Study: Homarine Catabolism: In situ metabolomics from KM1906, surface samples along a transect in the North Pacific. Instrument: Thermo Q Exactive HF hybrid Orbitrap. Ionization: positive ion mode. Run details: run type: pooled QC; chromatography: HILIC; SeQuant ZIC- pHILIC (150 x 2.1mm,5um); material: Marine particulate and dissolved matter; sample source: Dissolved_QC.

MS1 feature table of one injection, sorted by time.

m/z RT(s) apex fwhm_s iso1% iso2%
66.035 453 3.8e4 36 - -
106.053 453 3.6e4 17 - -
151.012 453 3.5e4 34 - -
217.089 453 3.4e4 8 - -
118.020 453 3.2e4 6 - -
177.143 453 3.1e4 4 - -
324.077 454 5.8e4 8 - -
182.154 454 5.6e4 13 - -
204.123 454 5.5e4 11 - -
680.481 454 5.2e4 15 - -
145.097 454 5.0e4 16 - -
271.275 454 4.8e4 107 - -
227.176 454 4.7e4 21 - -
227.184 454 4.6e4 17 - -
87.056 454 4.5e4 21 - -
227.212 454 4.0e4 53 - -
156.150 454 3.8e4 29 - -
340.349 454 3.5e4 103 - -
96.056 455 6.1e4 13 - -
67.042 455 4.2e4 74 - -
93.045 455 4.2e4 9 - -
162.009 455 3.0e4 8 - -
234.918 455 2.8e4 8 - -
186.185 455 2.6e4 48 - -
268.154 455 2.6e4 29 - -
125.108 456 8.2e4 128 - -
164.971 456 5.5e4 34 - -
229.199 456 5.0e4 14 - -
100.051 456 4.9e4 8 - -
164.046 456 3.7e4 36 - -
111.081 456 3.7e4 9 - -
191.164 456 3.3e4 30 - -
144.077 457 6.6e4 42 - -
172.097 457 5.5e4 47 - -
169.002 457 3.4e4 12 - -
432.388 457 3.1e4 17 - -
155.054 457 2.9e4 7 - -
234.185 458 4.8e4 14 - -
411.990 458 4.1e4 21 - -
207.049 458 3.9e4 5 - -
158.081 458 3.9e4 17 - -
464.374 458 3.4e4 12 - -
133.072 458 3.3e4 8 - -
99.092 458 3.2e4 19 - -
202.144 458 3.0e4 66 - -
89.060 458 2.9e4 79 - -
104.037 458 2.8e4 46 - -
231.123 458 2.5e4 25 - -
299.258 458 2.3e4 14 - -
185.067 458 9.8e4 20 - -
297.049 458 4.0e4 74 - -
222.950 458 3.8e4 15 - -
147.081 458 3.8e4 21 - -
332.186 458 3.0e4 20 - -
84.056 458 2.7e4 17 - -
206.140 458 2.6e4 50 - -
105.068 458 2.2e4 7 - -
115.047 459 9.4e4 21 - -
216.066 459 3.9e4 16 - -
244.264 459 3.3e4 48 - -
101.060 459 2.5e4 7 - -
182.118 459 2.3e4 12 - -
154.123 459 2.0e4 7 - -
117.111 460 3.0e4 5 - -
162.076 460 2.6e4 19 - -
232.912 460 2.3e4 5 - -
246.243 460 2.2e4 15 - -
139.112 460 2.2e4 26 - -
188.032 460 1.9e4 18 - -
182.093 461 4.7e4 16 - -
256.166 461 3.1e4 27 - -
337.330 461 2.5e4 9 - -
213.094 461 2.1e4 20 - -
140.986 462 2.7e4 8 - -
337.983 462 2.6e4 20 - -
356.280 462 2.4e4 33 - -
318.939 462 2.0e4 13 - -
273.076 462 1.8e4 11 - -
85.052 462 1.8e4 12 - -
252.144 463 2.2e4 10 - -
68.050 463 2.2e4 19 - -
205.086 463 2.1e4 27 - -
182.081 463 2.1e4 8 - -
98.061 463 2.0e4 13 - -
327.078 463 2.0e4 9 - -
167.045 463 2.0e4 7 - -
164.054 464 3.1e4 11 - -
335.986 464 2.7e4 15 - -
172.133 464 2.1e4 11 - -
141.034 465 6.3e4 21 - -
137.046 465 3.3e4 15 - -
210.197 465 2.8e4 35 - -
262.144 465 2.2e4 8 - -
154.050 466 5.6e4 30 - -
230.048 467 9.6e4 20 - -
93.138 467 6.7e4 25 - -
260.151 467 2.4e4 56 - -
165.139 467 1.9e4 9 - -
114.067 467 1.9e4 27 - -
158.118 468 3.2e4 48 - -
144.066 468 2.3e4 15 - -
124.112 468 2.3e4 8 - -
170.154 468 2.2e4 25 - -
168.066 469 5.1e4 25 - -
198.128 470 2.6e4 31 - -
138.137 471 7.2e4 24 - -
211.097 471 2.1e4 16 - -
143.040 471 2.1e4 23 - -
152.071 471 2.1e4 23 - -
213.114 471 1.9e4 16 - -
398.994 471 1.8e4 7 - -
130.967 472 4.2e4 58 - -
175.108 472 1.9e4 8 - -
149.117 472 1.8e4 18 - -
116.127 473 2.2e4 11 - -
110.060 473 1.9e4 11 - -
256.227 473 1.8e4 10 - -
114.055 475 3.8e4 30 - -
304.249 475 2.1e4 20 - -
96.033 476 1.8e4 13 - -
397.916 477 2.4e4 13 - -
183.102 477 2.1e4 21 - -
216.196 477 2.0e4 18 - -
139.058 478 8.3e4 23 - -
128.071 478 3.0e4 26 - -
337.330 479 1.8e4 18 - -
120.056 480 5.2e4 6 - -
147.984 480 5.0e4 70 - -
98.091 480 3.6e4 38 - -
107.061 480 3.5e4 25 - -
97.051 480 3.5e4 9 - -
131.045 480 2.6e4 17 - -
148.112 480 2.5e4 30 - -
125.082 480 2.4e4 19 - -
174.124 480 1.9e4 14 - -
96.056 481 5.7e4 16 - -
84.056 481 2.9e4 43 - -
121.040 481 2.7e4 18 - -
262.144 481 2.1e4 13 - -
98.061 481 1.9e4 17 - -
154.123 481 1.8e4 7 - -
85.052 482 5.1e4 14 - -
288.253 482 2.5e4 34 - -
107.967 482 2.4e4 16 - -
63.064 482 1.9e4 14 - -
121.102 482 1.8e4 40 - -
141.066 483 3.4e4 45 - -
155.118 483 2.5e4 44 - -
159.157 483 2.1e4 24 - -
129.066 483 2.0e4 9 - -
304.900 483 1.8e4 14 - -
90.056 483 1.8e4 35 - -
216.095 484 2.9e4 50 - -
211.170 484 2.8e4 78 - -
123.965 484 2.3e4 61 - -
109.065 484 2.1e4 14 - -
269.211 484 1.9e4 13 - -
332.150 484 1.8e4 11 - -
112.040 485 7.6e4 20 - -
425.267 485 2.9e4 57 - -
132.066 485 2.6e4 43 - -
82.053 485 2.4e4 35 - -
117.139 485 2.0e4 16 - -
142.004 485 2.0e4 9 - -
135.117 485 1.9e4 7 - -
355.369 486 2.8e4 49 - -
167.045 486 2.7e4 22 - -
536.166 486 2.3e4 35 - -
130.123 486 2.0e4 29 - -
420.333 486 2.0e4 12 - -
149.117 486 1.9e4 6 - -
122.097 487 4.4e4 172 - -
157.170 487 2.9e4 72 - -
124.112 487 2.1e4 19 - -
117.103 487 2.1e4 21 - -
310.311 487 1.8e4 10 - -
136.076 487 1.8e4 8 - -
208.170 488 3.6e4 41 - -
122.060 488 2.1e4 25 - -
213.113 488 1.8e4 7 - -
159.077 489 3.1e4 23 - -
268.155 489 2.9e4 6 - -
109.076 489 2.8e4 69 - -
226.211 489 2.1e4 27 - -
239.149 489 2.0e4 19 - -
170.154 489 2.0e4 20 - -
138.066 489 2.0e4 15 - -
168.158 490 3.3e4 66 - -
316.188 490 2.7e4 32 - -
246.243 490 2.1e4 24 - -
176.128 490 1.9e4 8 - -
216.980 491 2.8e4 46 - -
402.885 491 2.2e4 20 - -
84.045 491 2.1e4 18 - -
68.050 491 1.9e4 32 - -
156.102 492 2.4e4 40 - -
105.069 492 2.3e4 26 - -
266.100 492 1.8e4 9 - -
165.091 492 1.8e4 11 - -
127.087 492 2.8e4 68 - -
